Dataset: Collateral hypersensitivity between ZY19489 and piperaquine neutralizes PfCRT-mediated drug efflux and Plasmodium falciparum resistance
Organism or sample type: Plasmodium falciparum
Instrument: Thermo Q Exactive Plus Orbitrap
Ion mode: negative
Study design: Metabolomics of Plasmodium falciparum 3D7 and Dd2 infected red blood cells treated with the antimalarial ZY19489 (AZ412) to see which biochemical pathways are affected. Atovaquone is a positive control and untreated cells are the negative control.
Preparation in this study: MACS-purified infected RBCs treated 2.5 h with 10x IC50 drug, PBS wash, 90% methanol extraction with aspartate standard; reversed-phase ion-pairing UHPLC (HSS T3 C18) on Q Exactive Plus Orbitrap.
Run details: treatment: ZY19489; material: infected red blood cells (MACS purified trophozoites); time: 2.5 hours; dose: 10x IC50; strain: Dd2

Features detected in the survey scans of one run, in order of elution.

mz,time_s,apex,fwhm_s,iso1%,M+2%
429.334,1113,7.1e4,15,-,-
250.158,1113,6.8e4,4,-,-
264.125,1113,6.7e4,17,-,-
495.326,1113,6.6e4,2,-,-
252.197,1113,3.4e5,5,20,-
367.297,1113,3.0e5,6,23,-
481.310,1113,2.5e5,5,28,-
301.214,1113,1.9e5,19,-,-
348.182,1113,1.8e5,7,23,-
358.278,1113,1.8e5,5,-,-
525.409,1113,1.8e5,4,28,-
307.240,1113,1.4e5,5,-,-
326.162,1113,1.4e5,23,-,-
320.151,1113,1.1e5,7,-,-
331.180,1113,1.1e5,5,-,-
312.146,1113,1.1e5,6,-,-
333.196,1113,1.1e5,5,-,-
352.250,1113,8.1e4,5,-,-
354.157,1113,8.0e4,7,-,-
306.185,1113,7.9e4,4,-,-
506.361,1113,7.2e4,9,-,-
495.418,1114,1.3e5,4,-,-
286.203,1114,2.1e5,14,16,-
468.309,1114,1.7e5,4,-,-
451.319,1114,1.7e5,6,-,-
340.286,1114,1.5e5,6,-,-
342.266,1114,1.2e5,5,-,-
313.120,1114,8.2e4,5,-,-
338.162,1114,7.7e4,34,-,-
370.261,1114,7.0e4,11,-,-
277.133,1114,6.7e4,4,-,-
301.177,1115,5.5e5,5,15,-
304.177,1115,3.1e5,7,16,-
536.372,1115,1.2e5,8,27,-
386.179,1115,1.1e5,7,-,-
452.314,1115,1.1e5,5,-,-
436.319,1115,1.0e5,5,-,-
251.166,1115,1.0e5,5,-,-
400.308,1115,7.7e4,7,-,-
336.255,1115,7.2e4,5,-,-
411.324,1115,7.1e4,17,-,-
471.381,1115,6.8e4,9,-,-
293.188,1116,1.9e5,6,-,-
314.162,1116,1.5e5,9,-,-
937.243,1116,1.3e5,8,61,-
385.182,1116,1.1e5,8,-,-
257.140,1116,1.1e5,6,-,-
313.178,1116,1.0e5,5,-,-
354.266,1116,4.0e5,9,19,-
251.177,1116,2.7e5,6,15,-
348.219,1116,1.4e5,8,-,-
345.196,1116,1.2e5,5,-,-
520.377,1116,1.2e5,5,36,-
297.960,1116,6.8e4,4,-,-
344.167,1117,2.1e5,8,-,-
343.171,1117,1.7e5,8,-,-
281.140,1117,1.6e5,6,-,-
262.182,1117,1.4e5,7,-,-
292.155,1117,1.1e5,11,-,-
535.318,1117,1.0e5,5,-,-
534.322,1117,7.5e4,5,-,-
421.308,1117,2.8e5,5,24,-
337.251,1117,9.2e4,14,-,-
388.174,1118,7.5e4,8,-,-
352.177,1119,4.3e5,6,20,-
267.208,1119,2.8e5,6,16,-
324.146,1119,1.2e5,8,-,-
296.224,1119,9.0e4,6,-,-
387.178,1119,7.1e4,9,-,-
351.266,1119,5.8e5,6,20,-
298.167,1119,4.0e5,5,18,-
333.154,1119,2.6e5,5,-,-
438.287,1119,2.3e5,4,27,-
439.319,1119,2.0e5,6,24,-
381.277,1119,1.8e5,9,24,-
439.355,1119,1.7e5,9,25,-
372.251,1119,1.6e5,6,22,-
312.230,1119,1.5e5,6,-,-
475.280,1119,8.7e4,5,-,-
453.334,1119,8.6e4,15,-,-
261.198,1119,6.4e4,7,-,-
453.298,1120,4.9e5,5,24,-
296.151,1120,2.6e5,7,15,-
332.158,1120,1.5e5,5,-,-
454.282,1120,1.3e5,4,-,-
333.219,1120,1.2e5,5,-,-
440.303,1120,1.1e5,4,-,-
475.355,1120,1.1e5,5,-,-
333.189,1120,9.9e4,12,-,-
610.408,1120,9.6e4,5,-,-
525.355,1121,3.7e5,6,30,-
454.330,1121,2.4e5,5,22,-
256.192,1121,2.3e5,6,18,-
595.398,1121,1.9e5,6,33,-
471.308,1121,1.6e5,5,26,-
526.340,1121,1.5e5,5,-,-
491.350,1121,1.2e5,5,-,-
540.366,1121,1.2e5,8,32,-
369.226,1121,9.5e4,6,-,-
456.298,1121,9.1e4,6,-,-
542.382,1122,6.2e5,4,31,-
528.355,1122,5.2e5,4,31,-
349.196,1122,4.6e5,6,-,-
334.180,1122,4.5e5,6,19,34
335.170,1122,4.3e5,6,37,-
358.224,1122,4.0e5,67,21,-
470.324,1122,3.9e5,5,24,16
361.199,1122,2.9e5,6,-,-
473.324,1122,2.4e5,4,30,-
334.186,1122,1.9e5,13,-,-
334.174,1122,1.8e5,6,-,-
326.215,1122,1.8e5,5,21,-
368.318,1122,1.7e5,6,22,-
527.371,1122,1.5e5,5,-,-
487.351,1122,1.4e5,4,-,-
511.376,1122,1.3e5,6,-,-
526.387,1122,1.3e5,9,-,-
279.149,1122,1.3e5,5,-,-
508.376,1122,1.1e5,6,-,-
495.381,1122,1.1e5,6,-,-
537.308,1122,1.1e5,3,-,-
406.243,1122,1.1e5,6,-,-
518.313,1122,1.1e5,5,-,-
541.387,1122,1.1e5,6,-,-
472.340,1122,9.7e4,5,-,-
512.371,1122,6.8e4,4,-,-
403.231,1122,4.0e5,5,18,33
606.366,1122,3.8e5,4,34,-
307.166,1122,2.9e5,5,18,-
348.201,1122,2.6e5,13,-,-
534.308,1122,2.0e5,6,31,-
551.335,1122,1.8e5,4,29,-
432.220,1122,1.6e5,5,-,-
428.314,1122,1.4e5,9,-,-
581.418,1122,1.1e5,5,-,-
431.223,1122,1.0e5,6,-,-
476.226,1122,8.4e4,5,-,-
567.402,1122,8.3e4,5,-,-
475.230,1122,7.2e4,5,-,-
596.429,1122,6.6e4,6,-,-
343.132,1123,2.9e5,5,20,30
331.225,1123,9.1e4,20,-,-
373.220,1123,6.6e4,6,-,-
355.297,1123,8.5e4,33,-,-
298.239,1123,7.3e4,5,-,-
425.339,1124,3.3e5,8,-,-
415.355,1124,2.1e5,7,20,-
267.161,1124,1.8e5,6,-,-
374.217,1124,1.5e5,7,-,-
313.250,1124,6.9e4,14,-,-
298.275,1124,4.8e5,6,-,-
352.214,1124,3.6e5,8,18,-
294.244,1124,1.0e5,8,-,-
426.343,1126,8.5e4,8,-,-
354.193,1126,3.5e5,6,21,-
401.339,1126,2.6e5,9,22,-
337.287,1126,2.6e5,5,21,-
321.182,1126,1.7e5,6,-,-
295.240,1126,1.3e5,6,-,-
368.172,1126,9.8e4,13,-,-
266.104,1126,8.2e4,6,-,-
364.197,1126,6.7e4,5,-,-
255.161,1126,6.5e4,8,-,-
342.193,1127,2.5e5,30,19,-
254.213,1127,1.1e5,5,-,-
305.159,1127,6.9e4,5,-,-
363.193,1127,7.5e4,6,-,-
343.232,1128,3.8e5,12,-,-
469.366,1128,3.0e5,9,32,-
509.360,1128,2.8e5,6,28,-
344.208,1128,1.6e5,46,-,-
395.222,1128,1.5e5,5,-,-
409.344,1128,1.3e5,12,32,-
362.181,1128,1.0e5,7,-,-
320.182,1128,8.3e4,6,-,-
319.216,1128,6.9e4,6,-,-
255.172,1129,2.4e5,9,-,-
396.218,1129,2.2e5,5,-,-
277.145,1129,1.3e5,5,-,-
347.205,1129,1.1e5,6,-,-
523.376,1129,1.1e5,5,-,-
347.211,1129,1.1e5,11,-,-
369.313,1129,1.0e5,8,-,-
525.392,1129,9.0e4,5,-,-
493.366,1129,7.5e4,6,-,-
339.146,1130,8.0e4,5,-,-
362.198,1130,6.2e5,6,21,-
346.167,1130,1.4e5,6,-,-
404.281,1130,1.1e5,9,41,-
302.161,1130,1.0e5,8,-,-
370.297,1130,6.8e4,5,-,-
267.208,1131,4.9e5,5,16,-
428.350,1131,2.1e5,6,26,-
284.151,1132,5.0e5,5,14,-
330.193,1132,2.7e5,10,20,-
294.208,1132,2.5e5,6,19,-
299.198,1132,1.7e5,13,-,-
334.167,1132,1.6e5,6,-,-
295.156,1132,1.5e5,6,-,-
312.229,1132,8.6e4,8,-,-
327.266,1132,1.7e5,6,-,-
269.140,1132,1.0e5,6,-,-
356.228,1132,7.7e4,26,-,-
296.223,1132,7.2e4,11,-,-
278.140,1133,1.9e5,5,-,-
335.198,1134,2.4e5,6,24,-
338.271,1134,1.8e5,6,-,-
331.180,1134,1.7e5,12,-,-
411.240,1134,1.1e5,4,-,-
352.286,1134,1.0e5,5,-,-
305.188,1134,9.7e4,15,-,-
291.208,1134,8.4e4,6,-,-
325.214,1134,4.1e5,13,17,-
353.050,1134,3.3e5,5,23,-
336.182,1134,2.3e5,9,17,-
291.172,1134,2.2e5,5,-,-
390.285,1134,1.6e5,21,-,-
522.356,1134,1.2e5,9,33,-
354.302,1134,1.2e5,10,-,-
332.164,1134,1.1e5,20,-,-
378.192,1134,1.0e5,22,-,-
337.178,1134,9.8e4,6,-,-
448.327,1134,9.0e4,4,-,-
358.205,1134,7.6e4,6,-,-
382.308,1134,7.4e4,4,-,-
310.239,1134,6.7e4,19,-,-
282.148,1135,1.8e5,5,-,-
360.182,1135,1.3e5,7,-,-
473.324,1135,1.2e5,6,-,-
304.156,1135,7.7e4,20,-,-
279.161,1135,7.1e4,16,-,-
434.219,1135,6.9e4,5,-,-
252.161,1136,5.2e5,20,16,-
292.177,1136,2.6e5,6,-,-
325.178,1136,1.6e5,8,-,-
329.282,1136,1.2e5,6,-,-
372.203,1136,9.8e4,22,-,-
434.311,1136,9.1e4,10,-,-
344.172,1136,8.3e4,5,-,-
294.219,1136,7.9e4,4,-,-
487.340,1136,2.7e5,4,26,-
322.164,1136,2.3e5,5,-,-
536.371,1136,2.0e5,6,30,-
543.366,1136,1.2e5,6,-,-
686.229,1136,9.6e4,5,-,-
470.324,1136,7.8e4,9,-,-
268.229,1136,7.4e4,6,-,-
374.178,1136,7.1e4,4,-,-
345.189,1137,5.4e5,5,12,27
521.360,1137,1.7e5,5,-,-
329.170,1137,8.7e4,4,-,-
481.329,1137,2.8e5,5,24,-
537.355,1137,2.3e5,6,34,-
311.206,1137,2.1e5,11,-,-
523.376,1137,2.0e5,5,27,-
357.276,1137,1.7e5,6,-,-
539.371,1137,1.6e5,6,-,-
484.340,1137,1.3e5,6,-,-
467.313,1137,1.2e5,6,-,-
451.319,1137,1.1e5,8,-,-
551.371,1137,8.9e4,8,-,-
553.387,1137,8.4e4,6,-,-
483.345,1137,7.5e4,8,-,-
344.193,1137,7.0e4,3,-,-
373.141,1137,6.9e4,4,-,-
253.145,1138,5.8e5,10,15,-
937.243,1138,2.2e5,7,58,-
341.986,1138,1.8e5,5,-,-
366.193,1138,1.6e5,27,-,-
329.191,1138,1.4e5,6,-,-
416.228,1138,1.1e5,8,-,-
498.356,1138,9.5e4,5,-,-
301.185,1138,9.4e4,24,-,-
359.170,1138,8.1e4,6,-,-
538.387,1138,8.1e4,6,-,-
557.381,1138,8.0e4,3,-,-
386.218,1138,7.5e4,33,-,-
360.201,1138,7.4e4,7,-,-
309.171,1138,7.3e4,14,-,-
313.250,1138,6.8e4,14,-,-
550.387,1138,6.5e4,5,-,-
280.156,1139,2.7e5,17,17,-
519.345,1139,1.1e5,3,-,-
607.398,1139,1.0e5,6,-,-
429.208,1139,8.9e4,5,-,-
595.398,1139,8.7e4,9,-,-
430.224,1139,6.9e4,4,-,-
257.187,1139,5.0e5,6,12,-
341.209,1139,4.6e5,7,16,-
401.215,1139,4.3e5,6,14,36
580.470,1139,3.4e5,4,38,-
392.209,1139,2.3e5,7,-,-
388.271,1139,1.3e5,6,-,-
636.497,1139,1.3e5,5,-,-
430.204,1139,1.3e5,6,-,-
593.382,1139,1.3e5,5,-,-
592.397,1139,1.0e5,5,-,-
554.381,1139,8.9e4,8,-,-
577.387,1139,6.5e4,6,-,-
297.171,1139,6.5e4,24,-,-
310.167,1140,2.8e5,40,19,-
293.164,1140,1.6e5,6,-,-
292.156,1140,1.3e5,56,-,-
423.287,1140,8.4e4,9,-,-
540.402,1140,8.1e4,8,-,-
356.281,1140,7.3e4,9,-,-
404.300,1140,7.0e4,13,-,-
314.154,1140,7.0e4,4,-,-
382.261,1140,6.7e4,9,-,-
385.308,1140,5.3e5,8,23,-
420.276,1140,2.0e5,4,-,-
441.334,1140,1.4e5,6,-,-
427.355,1140,1.1e5,7,-,-
422.292,1140,9.1e4,7,-,-
384.313,1140,8.6e4,7,-,-
271.156,1140,6.7e4,21,-,-
301.214,1141,5.4e5,6,14,-
935.227,1141,3.7e5,6,58,-
412.271,1141,2.0e5,10,23,-
566.455,1141,1.8e5,6,32,-
383.292,1141,1.5e5,6,-,-
376.177,1141,1.5e5,5,-,-
277.169,1141,7.4e4,4,-,-
596.429,1141,7.0e4,6,-,-
370.224,1141,4.2e5,6,19,-
393.350,1141,3.7e5,8,26,-
395.292,1141,3.7e5,8,24,-
318.905,1141,3.0e5,5,-,-
335.211,1141,3.0e5,6,-,-
316.908,1141,2.4e5,5,-,-
320.902,1141,1.8e5,4,-,-
277.193,1141,1.4e5,14,-,-
271.203,1141,1.4e5,19,-,-
372.276,1141,1.1e5,8,-,-
535.449,1141,1.0e5,4,-,-
406.243,1141,8.7e4,11,-,-
342.265,1141,8.5e4,5,-,-
360.259,1142,1.4e5,7,-,-
467.110,1142,1.3e5,6,61,-
533.433,1142,8.3e4,3,-,-
346.180,1142,7.2e4,4,-,-
452.303,1142,6.9e4,2,-,-
317.201,1142,6.7e4,5,-,-
299.234,1143,4.2e5,8,-,-
303.193,1143,3.5e5,7,13,-
424.308,1143,3.1e5,6,28,-
401.339,1143,3.0e5,9,26,-
328.177,1143,2.5e5,8,15,-
429.298,1143,2.2e5,5,-,-
483.381,1143,1.0e5,8,-,-
309.255,1143,7.9e4,5,-,-
309.191,1143,7.2e4,23,-,-
579.403,1143,1.6e5,10,32,-
470.397,1143,7.9e4,8,-,-
387.251,1143,7.6e4,43,-,-
382.308,1144,2.2e5,6,25,-
509.360,1144,3.3e5,7,30,-
413.339,1144,1.4e5,11,-,-
581.418,1144,1.1e5,6,-,-
299.150,1144,7.8e4,5,-,-
353.318,1145,2.2e5,6,23,-
388.246,1145,2.2e5,9,-,-
524.371,1145,1.7e5,4,30,-
471.381,1145,1.4e5,8,-,-
386.328,1145,1.3e5,5,-,-
426.323,1145,1.2e5,9,-,-
360.293,1145,1.1e5,12,-,-
493.366,1145,1.0e5,7,-,-
442.318,1145,9.7e4,8,-,-
424.355,1145,8.2e4,8,-,-
443.386,1145,8.2e4,7,-,-
345.204,1145,7.9e4,8,-,-
321.182,1145,7.8e4,14,-,-
453.334,1145,7.7e4,25,-,-
265.193,1145,6.7e4,13,-,-
281.188,1145,2.9e5,13,16,-
565.423,1145,2.7e5,5,33,-
369.981,1145,1.7e5,4,-,-
315.182,1145,1.4e5,6,-,-
347.181,1145,1.3e5,5,-,-
277.145,1145,1.1e5,5,-,-
387.324,1145,1.1e5,6,-,-
362.235,1145,7.3e4,5,-,-
293.188,1146,2.9e5,8,18,-
387.236,1146,1.8e5,6,-,-
310.276,1146,1.4e5,8,-,-
372.259,1146,6.5e4,7,-,-
388.233,1147,3.9e5,6,15,-
330.208,1147,1.5e5,9,-,-
368.209,1147,1.4e5,49,-,-
269.140,1147,1.1e5,7,-,-
335.170,1147,7.8e4,8,-,-
370.308,1147,7.5e4,5,-,-
365.209,1147,6.9e4,41,-,-
317.209,1147,6.9e4,13,-,-
388.197,1147,6.7e4,9,-,-
327.230,1147,4.2e5,10,19,-
469.366,1147,2.8e5,7,28,-
283.156,1147,1.8e5,5,-,-
340.286,1147,1.5e5,9,-,-
